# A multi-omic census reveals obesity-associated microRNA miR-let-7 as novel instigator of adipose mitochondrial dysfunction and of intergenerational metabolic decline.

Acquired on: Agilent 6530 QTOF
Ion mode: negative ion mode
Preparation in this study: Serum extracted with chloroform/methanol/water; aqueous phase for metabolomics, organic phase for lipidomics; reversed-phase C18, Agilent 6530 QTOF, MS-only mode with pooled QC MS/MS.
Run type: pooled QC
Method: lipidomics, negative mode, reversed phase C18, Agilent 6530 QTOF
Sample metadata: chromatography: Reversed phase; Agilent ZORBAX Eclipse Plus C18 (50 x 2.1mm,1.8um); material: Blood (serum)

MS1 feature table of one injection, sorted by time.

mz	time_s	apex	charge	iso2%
1071.488	195	1.3e3	-	-
791.492	195	1.1e3	-	-
761.230	195	1.1e3	-	-
806.554	196	1.2e3	1	-
155.000	196	1.7e3	-	-
849.250	196	1.3e3	-	-
415.307	196	1.2e3	-	-
449.358	196	1.2e3	-	-
345.262	196	1.2e3	-	-
647.416	197	2.0e3	-	-
773.266	197	1.7e3	1	-
573.443	198	1.3e3	-	-
516.383	198	1.3e3	-	-
146.971	198	1.1e3	-	-
634.470	198	2.4e3	1	-
422.144	199	1.5e3	-	-
417.318	199	1.3e3	-	-
239.088	199	2.4e3	-	-
437.267	199	1.7e3	-	-
473.361	199	1.2e3	-	-
472.363	200	1.1e3	-	-
544.383	200	2.4e3	-	-
632.453	201	1.4e3	-	-
607.422	202	2.4e3	1	-
731.472	202	1.7e3	1	-
790.564	202	1.6e3	1	-
495.270	202	2.1e3	-	-
642.437	203	1.7e3	-	-
499.177	203	2.2e3	-	-
983.010	203	1.2e3	-	-
255.012	203	1.2e3	-	-
351.248	204	3.0e3	-	-
671.448	204	2.6e3	1	-
101.002	204	1.7e3	-	-
747.467	204	1.6e3	-	-
433.251	204	1.3e3	-	-
160.974	204	1.2e3	-	-
202.031	204	1.1e3	-	-
374.991	204	1.7e3	-	-
233.028	205	2.1e3	-	-
217.122	205	1.7e3	-	-
792.859	205	1.2e3	-	-
614.443	205	1.1e3	-	-
113.070	205	2.8e3	-	-
373.013	205	1.6e3	-	-
415.303	205	1.5e3	-	-
638.438	207	2.6e3	-	-
592.435	207	1.9e3	-	-
686.463	207	3.1e3	-	-
471.270	207	1.8e3	-	-
475.211	207	1.1e3	-	-
422.136	208	1.6e3	-	-
155.004	208	1.5e3	-	-
239.089	208	3.3e3	-	-
719.149	208	1.5e3	1	96
1002.522	208	1.4e3	1	-
639.439	208	1.3e3	-	-
225.060	209	3.2e3	1	-
401.130	209	1.5e3	-	-
527.263	209	1.3e3	-	-
217.160	209	1.2e3	-	-
621.434	210	1.2e3	-	-
687.458	210	2.1e3	-	-
171.097	210	1.3e3	-	-
335.033	210	1.3e3	-	-
415.305	211	1.4e3	-	-
664.451	211	1.4e3	-	-
401.136	212	1.2e3	-	-
703.440	212	1.4e3	-	-
684.884	212	1.2e3	2	-
377.265	213	1.6e3	-	-
849.568	213	1.5e3	1	-
848.563	213	1.3e3	-	-
710.431	213	1.1e3	1	-
659.433	214	1.7e3	-	-
267.231	214	1.6e3	-	-
738.455	214	1.5e3	-	-
639.413	214	1.3e3	-	-
280.236	214	1.3e3	-	-
738.460	215	1.2e3	-	-
627.425	215	2.1e3	-	-
101.001	215	1.8e3	-	-
155.004	215	1.6e3	-	-
234.976	216	1.3e3	-	-
609.435	216	1.3e3	-	-
202.028	216	1.1e3	-	-
224.023	216	2.3e3	-	-
978.524	216	1.1e3	-	-
158.938	217	1.4e3	-	-
283.033	218	1.6e3	-	-
300.012	218	1.1e3	-	-
373.013	219	1.2e3	-	-
269.085	219	1.1e3	-	-
423.311	219	1.6e3	-	-
357.278	220	3.3e3	1	-
630.475	220	2.5e3	1	26
456.994	220	1.5e3	-	-
417.315	220	1.1e3	-	-
219.004	220	1.1e3	-	-
225.011	220	1.4e3	-	-
321.000	220	1.1e3	-	-
423.147	221	1.4e3	-	-
195.085	221	1.3e3	-	-
138.019	222	1.6e3	-	-
305.217	222	2.0e3	-	-
277.186	222	1.6e3	-	-
792.543	222	1.5e3	1	-
401.134	222	1.5e3	-	-
362.982	222	1.1e3	-	-
501.240	223	1.9e3	-	-
587.460	223	1.5e3	-	-
383.313	223	1.3e3	-	-
602.461	223	1.2e3	-	-
381.239	223	2.6e3	-	-
306.025	223	2.5e3	-	-
351.249	223	2.4e3	-	-
693.279	223	2.3e3	1	-
677.433	223	2.1e3	1	25
239.056	223	1.9e3	-	-
155.001	223	1.8e3	-	-
359.000	223	1.3e3	-	-
687.261	224	2.9e3	1	-
769.267	224	1.6e3	1	-
463.240	224	1.6e3	-	-
311.168	224	1.4e3	-	-
341.223	224	1.3e3	-	-
753.523	224	2.8e3	1	-
395.276	224	2.0e3	-	-
669.454	224	1.8e3	-	-
775.281	224	1.4e3	1	-
835.529	224	1.3e3	1	-
171.096	224	1.3e3	-	-
433.255	224	1.3e3	-	-
388.029	224	1.1e3	-	-
368.243	225	2.8e3	-	-
605.259	225	2.8e3	1	-
851.267	225	1.5e3	-	-
277.182	225	1.9e3	-	-
452.303	225	1.7e3	-	-
533.310	225	1.6e3	1	-
358.996	225	1.4e3	-	-
612.463	226	2.5e3	1	-
389.290	226	2.5e3	-	-
533.304	226	2.3e3	1	-
195.083	226	1.2e3	-	-
831.507	226	1.2e3	-	-
113.070	226	2.6e3	-	-
239.092	227	2.9e3	-	-
253.032	227	1.4e3	-	-
333.278	227	2.5e3	1	-
583.397	227	1.8e3	-	-
179.057	227	1.4e3	-	-
645.508	228	3.0e3	1	-
101.004	228	1.7e3	-	-
415.300	228	1.5e3	1	-
856.508	228	1.1e3	1	-
227.127	228	2.1e3	-	-
1004.540	228	1.6e3	-	-
794.566	228	1.4e3	-	-
627.016	229	2.7e3	-	-
778.513	230	2.4e3	1	38
352.211	230	1.1e3	-	-
389.290	230	2.4e3	-	-
792.575	230	1.5e3	1	-
146.972	231	1.1e3	-	-
621.000	231	1.4e3	-	-
269.086	231	1.1e3	-	-
855.505	232	1.8e3	1	-
374.992	232	1.7e3	-	-
415.304	232	1.6e3	-	-
101.933	232	1.6e3	-	-
724.445	232	1.1e3	1	-
752.471	232	1.1e3	-	-
601.468	233	3.2e3	1	-
223.140	233	1.4e3	-	-
673.452	233	1.3e3	1	-
555.288	233	1.3e3	1	-
807.502	234	2.8e3	1	-
253.032	234	1.2e3	-	-
657.361	235	1.5e3	1	-
703.002	235	1.4e3	-	-
715.036	235	1.2e3	-	-
714.502	235	2.7e3	1	-
606.364	235	1.8e3	-	-
817.499	235	1.3e3	1	-
865.504	235	1.1e3	-	-
1428.823	236	1.1e3	1	-
233.028	236	1.4e3	-	-
762.507	237	1.8e3	1	-
300.009	237	1.3e3	-	-
464.014	237	1.1e3	-	-
633.033	238	1.7e3	1	-
423.144	238	1.3e3	-	-
738.505	238	2.9e3	1	-
882.524	238	1.1e3	-	-
240.977	238	1.1e3	-	-
225.006	239	1.8e3	-	-
359.293	239	1.7e3	-	-
373.012	239	1.6e3	-	-
313.077	239	2.9e3	-	-
